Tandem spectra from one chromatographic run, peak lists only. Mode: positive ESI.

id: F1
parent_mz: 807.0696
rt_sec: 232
MZ: [82.946, 86.098, 103.057, 132.991, 159.114, 175.071, 183.150, 187.064, 187.106, 187.143, 188.121, 203.069, 207.128, 211.144, 217.079, 268.126, 273.109, 277.119, 284.202, 286.176, 329.105, 347.994, 363.152, 364.168, 365.110, 401.173, 488.192, 533.262, 545.166, 575.252, 575.938, 709.375, 753.443, 761.343, 780.422, 803.328]
intensity: [13, 12, 11, 14, 27, 16, 24, 10, 33, 10, 10, 13, 12, 29, 10, 10, 10, 10, 10, 100, 11, 11, 11, 11, 10, 10, 17, 10, 10, 12, 10, 13, 10, 11, 10, 10]

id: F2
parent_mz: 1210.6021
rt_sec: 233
MZ: [140.904, 175.072, 211.144, 224.933, 251.127, 286.176, 287.182, 288.153, 288.183, 302.166, 347.123, 383.224, 385.243, 401.244, 500.310, 568.757, 599.376, 686.409, 705.299, 776.307, 802.390, 851.422, 894.933, 917.354, 935.822, 947.252, 949.867, 952.946, 961.931, 1000.467, 1020.517, 1050.839, 1067.520, 1068.538, 1088.684, 1210.610]
intensity: [13, 13, 18, 12, 16, 100, 20, 12, 16, 15, 12, 14, 17, 11, 14, 11, 12, 15, 11, 11, 13, 12, 11, 14, 12, 13, 12, 11, 11, 18, 11, 11, 15, 21, 11, 16]

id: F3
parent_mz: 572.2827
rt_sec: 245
MZ: [95.090, 98.986, 105.105, 106.994, 107.085, 119.085, 125.001, 131.085, 135.117, 145.051, 145.109, 154.974, 159.119, 161.143, 165.130, 184.074, 185.081, 198.994, 210.146, 217.078, 229.144, 232.218, 237.120, 241.054, 265.178, 269.179, 277.215, 320.713, 338.200, 351.251, 352.253, 369.238, 403.884, 438.180, 460.917, 498.185]
intensity: [7, 7, 6, 8, 7, 6, 9, 10, 10, 6, 6, 7, 11, 7, 6, 100, 6, 6, 7, 6, 14, 6, 7, 6, 7, 15, 6, 7, 7, 12, 8, 9, 7, 8, 6, 7]

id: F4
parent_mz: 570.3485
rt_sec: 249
MZ: [81.900, 86.070, 86.098, 97.101, 99.081, 104.109, 125.001, 125.108, 132.997, 144.088, 171.068, 173.029, 184.010, 184.077, 185.079, 189.128, 202.110, 258.113, 260.122, 333.067, 367.039, 373.198, 385.059, 412.215, 415.223, 436.906, 437.180, 452.248, 455.257, 490.300, 516.315, 534.327, 535.330, 552.330, 553.352, 570.346]
intensity: [3, 3, 3, 3, 3, 26, 4, 3, 5, 3, 3, 3, 3, 100, 8, 3, 3, 4, 3, 5, 3, 7, 5, 8, 3, 3, 3, 3, 3, 3, 4, 8, 4, 13, 5, 10]

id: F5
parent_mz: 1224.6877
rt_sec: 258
MZ: [86.096, 110.071, 169.133, 172.106, 182.093, 183.150, 200.103, 280.163, 295.181, 298.211, 313.187, 314.187, 381.252, 398.280, 408.256, 409.247, 416.257, 426.267, 427.275, 464.220, 539.353, 565.547, 572.842, 654.404, 658.363, 694.376, 742.391, 781.451, 785.462, 862.475, 866.491, 914.535, 933.505, 1053.080, 1143.667, 1144.661]
intensity: [25, 23, 25, 27, 27, 19, 100, 19, 19, 22, 77, 24, 34, 23, 17, 26, 22, 38, 18, 17, 23, 19, 20, 17, 18, 23, 20, 19, 24, 19, 24, 20, 18, 23, 32, 30]

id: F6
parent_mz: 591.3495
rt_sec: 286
MZ: [91.056, 105.070, 117.071, 118.073, 155.086, 184.073, 191.082, 205.098, 233.133, 234.138, 278.190, 279.193, 280.189]
intensity: [2, 3, 3, 2, 4, 2, 2, 3, 21, 3, 100, 25, 3]

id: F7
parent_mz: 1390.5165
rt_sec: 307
MZ: [120.083, 138.055, 169.134, 183.151, 211.146, 226.118, 244.163, 245.128, 249.162, 268.162, 282.180, 367.231, 401.224, 408.192, 410.238, 440.255, 453.245, 461.216, 465.206, 466.218, 480.317, 566.330, 578.306, 579.303, 592.293, 671.389, 677.378, 690.372, 736.361, 737.361, 746.891, 747.906, 889.558, 1009.535, 1379.717, 1380.731]
intensity: [33, 54, 50, 46, 46, 33, 67, 35, 29, 64, 32, 35, 33, 28, 48, 37, 38, 28, 46, 45, 49, 48, 32, 40, 38, 36, 29, 33, 58, 32, 31, 33, 30, 29, 100, 31]

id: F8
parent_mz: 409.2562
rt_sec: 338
MZ: [80.955, 90.983, 95.015, 112.045, 113.036, 132.103, 141.055, 158.045, 158.974, 161.066, 165.054, 172.125, 175.986, 185.093, 187.102, 193.016, 205.125, 214.919, 216.049, 238.902, 245.130, 266.968, 267.127, 281.108, 296.083, 299.155, 321.251, 321.907, 331.160, 340.393, 350.896, 363.182, 389.941, 391.257, 398.176, 409.255]
intensity: [9, 10, 10, 9, 15, 11, 11, 11, 11, 11, 11, 21, 10, 12, 18, 9, 11, 12, 10, 9, 9, 10, 12, 14, 10, 9, 10, 10, 20, 13, 12, 11, 10, 11, 11, 100]

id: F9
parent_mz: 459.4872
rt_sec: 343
MZ: [152.045, 162.084, 176.120, 180.038, 186.038, 191.800, 198.226, 202.945, 204.110, 212.235, 218.951, 230.247, 231.253, 232.272, 233.073, 246.976, 268.116, 285.095, 287.162, 299.145, 306.103, 318.857, 318.904, 322.878, 330.968, 335.952, 345.906, 350.974, 354.881, 383.078, 386.873, 392.256, 393.162, 398.803, 401.192, 457.399]
intensity: [4, 5, 8, 4, 4, 4, 6, 4, 6, 15, 4, 100, 20, 5, 4, 4, 4, 5, 4, 4, 4, 5, 5, 5, 4, 6, 4, 7, 4, 4, 4, 4, 5, 4, 4, 4]

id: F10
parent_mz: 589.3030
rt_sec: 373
MZ: [120.956, 124.085, 125.097, 144.100, 145.049, 150.105, 151.118, 152.120, 160.079, 175.112, 186.033, 204.042, 223.026, 231.122, 242.161, 247.157, 256.100, 257.104, 280.098, 282.101, 286.179, 289.143, 290.144, 291.139, 296.128, 305.109, 310.109, 328.120, 334.116, 341.122, 352.123, 436.845, 448.210, 449.221, 466.222, 467.232]
intensity: [50, 15, 18, 13, 12, 11, 19, 11, 14, 13, 20, 26, 11, 11, 13, 11, 13, 11, 33, 12, 12, 100, 19, 15, 14, 16, 32, 19, 16, 18, 40, 11, 18, 12, 15, 25]

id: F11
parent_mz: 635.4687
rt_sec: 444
MZ: [109.106, 110.068, 157.065, 177.055, 184.074, 185.012, 187.018, 198.983, 200.106, 211.204, 213.076, 219.004, 223.014, 241.024, 285.249, 285.279, 299.025, 325.232, 331.226, 335.124, 335.215, 337.235, 337.283, 342.999, 350.238, 351.227, 352.232, 375.183, 377.186, 379.187, 407.272, 425.268, 525.213, 535.136, 587.353, 635.467]
intensity: [4, 5, 3, 3, 4, 4, 3, 4, 4, 3, 5, 3, 3, 6, 4, 3, 4, 7, 10, 4, 3, 4, 3, 4, 3, 7, 4, 9, 5, 5, 3, 10, 3, 3, 3, 100]

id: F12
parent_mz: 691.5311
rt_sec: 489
MZ: [109.100, 157.069, 173.015, 209.085, 223.100, 239.237, 240.128, 240.238, 241.025, 313.273, 314.272, 315.281, 359.247, 359.742, 360.246, 360.743, 361.269, 378.269, 379.262, 380.266, 387.205, 389.200, 405.217, 406.217, 407.212, 413.309, 414.312, 452.307, 453.300, 461.243, 463.235, 479.252, 481.250, 625.437, 645.438, 691.531]
intensity: [1, 1, 1, 1, 1, 4, 1, 1, 2, 7, 1, 1, 2, 1, 2, 1, 1, 1, 4, 1, 2, 1, 3, 1, 1, 1, 1, 1, 3, 2, 2, 3, 1, 1, 1, 100]

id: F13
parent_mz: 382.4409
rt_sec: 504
MZ: [102.950, 106.143, 125.102, 145.107, 147.118, 159.009, 163.146, 167.036, 176.995, 177.127, 185.009, 189.005, 205.186, 206.963, 209.131, 212.242, 214.257, 215.252, 216.254, 217.199, 219.143, 233.899, 242.284, 257.135, 267.190, 287.108, 294.137, 301.146, 317.220, 321.095, 321.234, 335.141, 338.366, 349.034, 349.316, 382.440]
intensity: [8, 6, 9, 10, 9, 10, 7, 10, 8, 7, 10, 15, 7, 9, 8, 8, 23, 15, 8, 7, 8, 7, 11, 11, 12, 6, 7, 8, 7, 8, 10, 9, 10, 6, 9, 100]

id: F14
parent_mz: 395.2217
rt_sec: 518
MZ: [90.980, 96.961, 100.959, 116.973, 118.968, 131.000, 132.998, 141.997, 142.999, 145.015, 155.035, 155.988, 156.978, 157.016, 158.016, 158.997, 164.988, 170.997, 172.991, 173.012, 174.992, 176.988, 181.055, 183.045, 184.988, 185.011, 187.023, 189.007, 195.067, 199.029, 201.025, 202.025, 209.084, 331.182, 349.192, 349.233]
intensity: [15, 15, 27, 41, 20, 19, 15, 19, 30, 25, 27, 17, 17, 19, 18, 40, 17, 25, 19, 28, 100, 62, 21, 24, 23, 28, 18, 56, 17, 19, 23, 19, 23, 29, 20, 29]

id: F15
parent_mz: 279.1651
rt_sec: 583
MZ: [91.057, 101.063, 105.075, 109.103, 113.027, 115.067, 117.073, 117.099, 119.089, 121.014, 121.034, 124.960, 127.082, 129.073, 147.119, 149.027, 150.029, 155.089, 167.034, 178.077, 183.129, 186.116, 190.086, 191.092, 192.878, 196.074, 201.085, 203.091, 204.096, 205.110, 207.120, 218.115, 222.127, 230.111, 231.120, 240.268]
intensity: [12, 11, 11, 12, 9, 8, 13, 13, 11, 8, 9, 11, 12, 11, 10, 100, 9, 10, 8, 12, 8, 8, 10, 17, 8, 9, 11, 11, 11, 10, 11, 22, 8, 9, 10, 10]

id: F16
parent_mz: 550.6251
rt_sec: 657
MZ: [95.086, 133.086, 150.088, 175.974, 177.113, 185.117, 207.137, 210.994, 225.037, 259.120, 267.130, 269.168, 292.138, 297.280, 298.337, 299.206, 299.345, 305.129, 318.250, 319.165, 365.116, 381.200, 397.184, 411.259, 420.204, 426.039, 461.334, 478.688, 484.709, 489.398, 507.250, 524.291, 547.387, 547.431, 548.343, 550.626]
intensity: [11, 7, 9, 7, 8, 10, 6, 8, 6, 9, 10, 9, 11, 7, 8, 7, 11, 6, 9, 8, 8, 8, 7, 9, 7, 6, 6, 7, 7, 8, 8, 8, 10, 8, 7, 100]

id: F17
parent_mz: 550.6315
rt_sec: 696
MZ: [89.060, 137.061, 163.150, 172.095, 251.144, 255.170, 282.277, 295.114, 296.338, 316.196, 319.229, 339.278, 343.237, 361.285, 365.188, 379.007, 379.181, 393.220, 416.233, 417.349, 461.279, 473.324, 473.393, 508.360, 518.505, 534.321, 547.372, 547.404, 548.330, 548.377, 548.414, 548.447, 548.516, 550.632]
intensity: [12, 10, 9, 11, 9, 14, 7, 9, 9, 9, 10, 6, 6, 8, 7, 11, 6, 10, 8, 6, 7, 14, 10, 9, 7, 8, 8, 8, 8, 7, 11, 6, 8, 100]

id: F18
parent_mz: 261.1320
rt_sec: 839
MZ: [91.053, 117.974, 121.062, 123.040, 129.070, 132.057, 143.086, 146.071, 147.073, 148.097, 149.058, 149.077, 150.089, 158.006, 158.086, 160.091, 161.102, 164.067, 164.103, 168.084, 175.114, 179.113, 181.102, 183.089, 189.094, 192.073, 203.067, 203.104, 205.080, 220.170, 220.206, 222.167, 245.153, 259.112, 259.237, 261.132]
intensity: [22, 17, 13, 12, 15, 8, 12, 9, 13, 12, 13, 10, 15, 8, 11, 10, 11, 10, 13, 10, 10, 14, 11, 11, 15, 12, 8, 11, 11, 13, 10, 8, 12, 9, 10, 100]

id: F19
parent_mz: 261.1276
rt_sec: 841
MZ: [81.074, 93.070, 103.955, 105.067, 106.059, 109.067, 117.069, 119.084, 122.058, 123.040, 123.121, 128.063, 133.095, 145.099, 146.070, 147.080, 147.113, 148.101, 160.021, 161.095, 164.108, 177.093, 178.119, 179.104, 189.087, 190.110, 192.094, 204.105, 206.116, 219.121, 220.169, 227.132, 245.151, 259.118, 259.149, 261.128]
intensity: [9, 9, 10, 32, 9, 9, 9, 9, 10, 15, 11, 16, 16, 15, 16, 17, 9, 10, 10, 44, 20, 11, 20, 26, 45, 10, 12, 14, 17, 16, 11, 12, 31, 10, 10, 100]

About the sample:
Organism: Homo sapiens
Instrument: maXis
Material: breast milk
Method: RPLC positive mode, maXis impact HD
Dataset: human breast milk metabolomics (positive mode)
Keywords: breast milk, prenatal, drugs
